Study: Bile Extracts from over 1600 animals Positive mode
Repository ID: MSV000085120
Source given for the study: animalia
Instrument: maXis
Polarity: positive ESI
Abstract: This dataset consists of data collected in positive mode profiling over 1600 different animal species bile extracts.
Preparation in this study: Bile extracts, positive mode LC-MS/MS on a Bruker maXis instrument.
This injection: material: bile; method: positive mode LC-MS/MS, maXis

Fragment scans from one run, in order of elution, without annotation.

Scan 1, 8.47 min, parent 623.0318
274.941 8
287.952 9
289.935 10
292.928 7
309.949 8
311.944 7
329.955 6
331.949 20
351.959 11
353.957 7
391.984 7
393.972 36
395.955 12
411.969 7
413.970 11
415.980 16
455.981 28
457.983 11
475.991 26
477.987 45
478.960 7
539.936 14
540.005 86
541.003 19
558.016 30
602.038 6
621.349 7
623.036 100

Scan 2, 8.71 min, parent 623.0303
226.965 7
274.929 8
289.950 9
289.998 9
290.930 7
309.950 9
329.955 9
331.955 16
351.964 16
353.959 8
393.971 37
395.966 9
413.973 17
415.970 18
455.985 21
475.992 19
477.989 40
478.960 9
494.007 6
496.008 8
539.926 10
540.004 100
541.009 12
558.019 30
560.025 6
620.488 7
621.504 10
623.031 69

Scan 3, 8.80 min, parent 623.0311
125.994 8
204.976 8
226.949 8
269.938 8
274.934 8
287.948 7
289.939 11
291.938 11
311.928 8
329.959 8
331.960 11
336.945 8
351.959 9
353.952 9
371.960 9
373.961 9
393.965 26
395.954 10
413.976 22
415.969 17
455.983 20
475.992 26
477.001 8
477.994 33
540.005 95
541.001 15
558.014 30
623.032 100

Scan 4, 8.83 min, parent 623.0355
125.997 7
158.961 14
190.980 8
212.916 7
216.926 19
226.952 18
247.936 7
269.942 8
274.930 8
289.941 10
309.954 10
311.951 9
331.952 27
351.961 16
373.965 19
393.970 23
413.977 26
415.978 22
455.989 27
457.997 10
475.981 22
477.989 54
496.005 7
540.005 100
540.998 17
557.976 12
558.014 38
623.029 79

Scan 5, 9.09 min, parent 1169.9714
158.964 7
200.951 5
218.924 3
226.951 35
270.976 5
338.186 4
352.903 4
362.916 5
405.309 100
406.313 38
407.316 4
420.867 5
423.262 5
423.314 16
424.301 11
430.903 5
446.339 6
566.250 3
589.701 4
787.630 4
788.595 4
1166.735 3

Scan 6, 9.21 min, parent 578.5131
106.963 4
149.129 5
164.922 13
193.135 4
226.957 4
263.232 7
327.185 4
351.226 4
352.846 4
513.352 4
559.477 6
560.475 4
575.455 7
576.459 8
578.510 100

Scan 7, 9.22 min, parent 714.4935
141.019 5
164.910 7
164.928 6
172.994 6
175.041 6
216.924 9
226.952 20
294.930 9
306.281 6
311.834 6
343.221 10
345.144 5
378.922 7
426.727 7
497.271 10
578.506 100
579.486 21
579.513 26
580.519 16
711.523 5
712.528 6

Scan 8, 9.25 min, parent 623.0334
158.962 17
216.920 24
226.957 22
245.934 12
267.940 8
289.947 12
291.936 10
311.292 9
331.912 8
331.938 9
340.314 9
343.214 10
351.960 9
352.912 7
393.965 26
411.958 9
413.972 8
415.964 24
455.949 11
455.994 19
475.996 20
477.983 21
478.990 12
495.985 8
540.009 100
541.011 18
558.000 23
623.027 61

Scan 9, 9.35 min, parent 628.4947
107.972 5
148.934 8
158.962 9
162.043 6
162.059 8
184.892 8
200.944 17
216.931 8
218.921 10
226.948 24
289.907 5
312.917 6
321.179 5
342.217 5
560.398 7
560.497 100
561.503 66
562.476 10
562.528 11
569.385 5
626.372 5
626.459 5

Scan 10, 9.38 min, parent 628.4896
158.967 11
200.951 7
218.921 4
226.952 8
227.951 2
560.361 3
560.500 100
561.422 5
561.497 25
562.507 5
570.365 2

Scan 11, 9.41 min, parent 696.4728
158.971 5
176.992 4
190.924 7
200.944 17
201.965 4
216.921 18
218.918 11
226.953 47
227.953 4
284.804 4
286.984 5
290.209 4
311.288 7
422.893 5
431.897 4
560.388 6
560.499 100
561.500 41
562.502 11
569.409 4
631.518 4
694.498 5

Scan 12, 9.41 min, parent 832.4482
135.002 5
158.968 22
200.950 9
216.917 10
218.922 7
226.794 3
226.894 3
226.954 100
270.971 6
294.944 10
297.990 3
352.903 8
354.898 8
362.924 5
395.797 3
404.979 3
422.881 6
448.970 4
462.877 3
464.340 3
560.502 13
561.492 5
612.783 3
